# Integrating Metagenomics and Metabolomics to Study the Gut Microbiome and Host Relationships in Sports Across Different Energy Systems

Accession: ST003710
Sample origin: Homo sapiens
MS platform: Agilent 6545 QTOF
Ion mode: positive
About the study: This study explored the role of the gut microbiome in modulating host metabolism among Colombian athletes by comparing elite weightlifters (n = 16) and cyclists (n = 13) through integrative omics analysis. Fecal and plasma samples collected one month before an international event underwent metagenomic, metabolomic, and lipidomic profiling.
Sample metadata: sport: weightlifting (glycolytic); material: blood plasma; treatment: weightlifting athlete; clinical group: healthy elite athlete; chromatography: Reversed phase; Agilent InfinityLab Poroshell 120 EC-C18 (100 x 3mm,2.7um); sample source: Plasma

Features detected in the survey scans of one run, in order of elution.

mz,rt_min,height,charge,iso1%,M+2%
131.049,5.00,2.6e3,-,-,-
114.091,5.00,2.0e3,-,-,-
679.512,5.01,7.5e3,1,44,-
77.039,5.01,1.5e3,-,-,-
566.427,5.01,1.2e3,-,-,-
128.951,5.09,1.3e3,-,-,-
592.354,5.11,2.9e3,-,-,-
118.943,5.13,1.6e3,-,-,-
105.070,5.13,1.3e3,-,-,-
444.245,5.14,2.8e3,-,-,-
396.801,5.24,1.6e3,-,-,-
636.378,5.26,1.6e3,-,-,-
346.009,5.26,1.5e3,-,-,-
103.054,5.28,2.5e3,-,-,-
347.018,5.29,1.3e3,-,-,-
100.957,5.29,1.2e3,-,-,-
99.003,5.33,3.0e3,-,-,-
488.271,5.34,5.5e3,-,-,-
98.994,5.36,2.7e3,-,-,-
601.266,5.38,5.3e3,1,46,-
99.958,5.47,1.5e3,-,-,-
105.070,5.51,1.2e3,-,-,-
300.147,5.52,8.1e3,1,30,-
532.297,5.52,7.4e3,1,26,-
584.262,5.52,4.4e3,-,-,-
293.641,5.52,1.8e3,-,-,-
299.139,5.54,6.8e3,-,-,-
285.124,5.54,6.1e3,-,-,-
286.131,5.54,4.9e3,-,-,-
568.245,5.54,4.2e3,-,-,-
583.255,5.54,3.2e3,-,-,-
639.189,5.54,2.6e3,-,-,-
279.141,5.54,2.4e3,-,-,-
72.946,5.59,2.5e3,-,-,-
102.947,5.66,1.6e3,-,-,-
576.323,5.69,6.6e3,-,-,-
85.946,5.69,2.6e3,-,-,-
363.218,5.72,1.9e3,-,-,-
119.089,5.75,1.6e3,-,-,-
620.349,5.82,5.3e3,1,31,-
286.202,5.90,3.9e3,-,-,-
331.206,5.94,2.0e3,-,-,-
93.984,5.94,1.9e3,-,-,-
664.375,5.95,3.4e3,1,40,-
122.054,5.95,1.3e3,-,-,-
310.202,5.97,5.6e3,-,-,-
347.222,5.97,1.8e3,-,-,-
133.066,6.00,1.3e3,-,-,-
99.958,6.05,1.4e3,-,-,-
118.098,6.07,1.2e3,-,-,-
99.967,6.10,1.4e3,-,-,-
130.066,6.12,2.5e3,-,-,-
159.117,6.12,1.5e3,-,-,-
118.942,6.12,1.5e3,-,-,-
87.924,6.13,1.2e3,-,-,-
595.350,6.15,3.6e3,-,-,-
310.202,6.17,2.5e3,-,-,-
130.065,6.20,1.9e3,-,-,-
255.210,6.20,1.6e3,-,-,-
615.245,6.22,2.0e3,-,-,-
299.138,6.22,1.9e3,-,-,-
273.222,6.22,1.6e3,-,-,-
84.937,6.23,1.3e3,-,-,-
464.217,6.27,1.9e3,-,-,-
535.035,6.30,5.5e3,1,22,-
310.218,6.30,2.7e3,-,-,-
251.129,6.30,1.6e3,-,-,-
123.081,6.30,1.2e3,-,-,-
121.064,6.32,5.4e3,1,12,-
327.196,6.32,4.2e3,-,-,-
345.206,6.32,2.4e3,-,-,-
159.117,6.32,1.8e3,-,-,-
147.117,6.32,1.7e3,-,-,-
269.191,6.32,1.6e3,-,-,-
255.211,6.33,2.7e3,-,-,-
89.940,6.33,2.0e3,-,-,-
75.974,6.33,1.3e3,-,-,-
229.144,6.35,3.0e3,-,-,-
361.201,6.37,7.0e3,-,-,-
310.202,6.41,4.8e3,-,-,-
73.938,6.51,1.5e3,-,-,-
93.984,6.55,2.3e3,-,-,-
312.218,6.56,2.1e3,-,-,-
106.943,6.60,1.9e3,-,-,-
97.007,6.61,1.4e3,-,-,-
223.151,6.63,1.3e3,-,-,-
89.940,6.65,1.7e3,-,-,-
112.099,6.66,1.3e3,-,-,-
302.232,6.68,6.5e3,-,-,-
221.190,6.68,4.0e3,-,-,-
299.140,6.68,1.4e3,-,-,-
312.217,6.73,3.7e3,-,-,-
77.941,6.73,1.6e3,-,-,-
314.233,6.79,3.6e3,-,-,-
182.118,6.79,2.8e3,-,-,-
307.202,6.79,2.4e3,-,-,-
122.096,6.79,2.4e3,-,-,-
302.234,6.81,1.9e3,-,-,-
97.953,6.81,1.3e3,-,-,-
157.050,6.83,2.5e3,-,-,-
115.039,6.83,1.5e3,-,-,-
299.111,6.84,2.9e3,-,-,-
262.159,6.88,2.6e3,-,-,-
194.118,6.93,4.8e3,-,-,-
270.278,6.93,1.6e3,-,-,-
118.107,6.94,1.3e3,-,-,-
299.139,6.96,1.9e3,-,-,-
505.145,6.98,2.7e3,-,-,-
351.162,6.98,1.3e3,-,-,-
253.195,6.99,7.3e3,-,-,-
464.120,6.99,3.2e3,-,-,-
270.198,6.99,2.1e3,-,-,-
489.171,6.99,1.8e3,-,-,-
423.093,6.99,1.6e3,-,-,-
105.070,6.99,1.6e3,-,-,-
119.088,6.99,1.3e3,-,-,-
209.154,6.99,1.3e3,-,-,-
135.117,6.99,1.3e3,-,-,-
100.957,7.03,1.5e3,-,-,-
332.071,7.08,3.2e3,-,-,-
109.101,7.11,1.3e3,-,-,-
226.180,7.17,7.4e3,-,-,-
266.174,7.17,2.8e3,-,-,-
163.149,7.17,2.0e3,-,-,-
208.170,7.17,1.8e3,-,-,-
121.101,7.17,1.4e3,-,-,-
151.076,7.19,1.0e4,-,-,-
181.159,7.19,1.9e3,-,-,-
123.080,7.19,1.8e3,-,-,-
299.138,7.19,1.5e3,-,-,-
107.086,7.19,1.3e3,-,-,-
585.271,7.21,1.7e3,1,58,-
102.013,7.22,1.4e3,-,-,-
358.260,7.24,2.2e3,-,-,-
255.159,7.26,1.4e3,-,-,-
294.168,7.26,1.4e3,-,-,-
347.222,7.27,7.5e3,1,21,-
283.243,7.27,5.8e3,-,-,-
301.254,7.29,1.7e3,-,-,-
77.039,7.31,1.7e3,-,-,-
338.233,7.31,1.6e3,1,32,-
67.998,7.31,1.5e3,-,-,-
233.129,7.34,2.6e3,-,-,-
105.033,7.34,2.2e3,-,-,-
149.060,7.36,1.6e3,-,-,-
358.260,7.39,2.2e3,-,-,-
161.096,7.39,2.0e3,-,-,-
777.691,7.42,2.5e3,-,-,-
255.211,7.45,2.1e3,-,-,-
507.162,7.45,1.3e3,-,-,-
207.175,7.47,2.5e3,1,25,-
85.945,7.47,2.0e3,-,-,-
105.069,7.47,1.2e3,-,-,-
246.152,7.49,2.7e3,-,-,-
117.935,7.49,1.4e3,-,-,-
1072.909,7.50,2.1e3,-,-,-
414.302,7.50,1.6e3,-,-,-
737.509,7.52,7.3e3,3,114,-
663.962,7.52,3.4e3,-,-,-
919.492,7.52,2.5e3,-,-,-
512.268,7.52,1.8e3,-,-,-
1073.245,7.52,1.6e3,-,-,-
947.795,7.54,6.6e3,1,47,-
919.781,7.54,3.7e3,-,-,-
830.326,7.54,3.5e3,-,-,-
663.862,7.54,3.3e3,-,-,-
663.763,7.54,2.4e3,2,89,-
804.686,7.54,2.3e3,2,117,-
829.322,7.54,2.3e3,-,-,-
1072.742,7.54,2.0e3,3,109,-
737.287,7.54,1.5e3,-,-,-
163.075,7.54,1.2e3,-,-,-
948.512,7.55,8.1e3,-,-,-
829.448,7.55,6.9e3,-,-,-
737.400,7.55,5.3e3,3,206,-
805.061,7.55,3.5e3,-,-,-
919.925,7.55,3.3e3,-,-,-
919.637,7.55,2.7e3,1,32,-
804.815,7.55,2.4e3,2,73,-
147.117,7.55,2.3e3,-,-,-
737.670,7.55,2.2e3,-,-,-
830.004,7.55,1.9e3,-,-,-
948.136,7.55,1.8e3,-,-,-
737.894,7.55,1.8e3,-,-,-
737.691,7.55,1.7e3,-,-,-
805.434,7.55,1.4e3,-,-,-
301.253,7.55,1.3e3,-,-,-
257.227,7.57,1.0e4,-,-,-
947.939,7.57,9.3e3,1,19,-
737.956,7.57,7.3e3,-,-,-
948.654,7.57,5.6e3,-,-,-
830.201,7.57,5.5e3,-,-,-
664.065,7.57,3.6e3,-,-,-
283.242,7.57,1.9e3,-,-,-
161.132,7.57,1.9e3,-,-,-
948.278,7.57,1.7e3,-,-,-
948.573,7.57,1.4e3,-,-,-
535.289,7.57,1.3e3,-,-,-
738.285,7.57,1.3e3,-,-,-
568.244,7.59,9.3e3,1,39,-
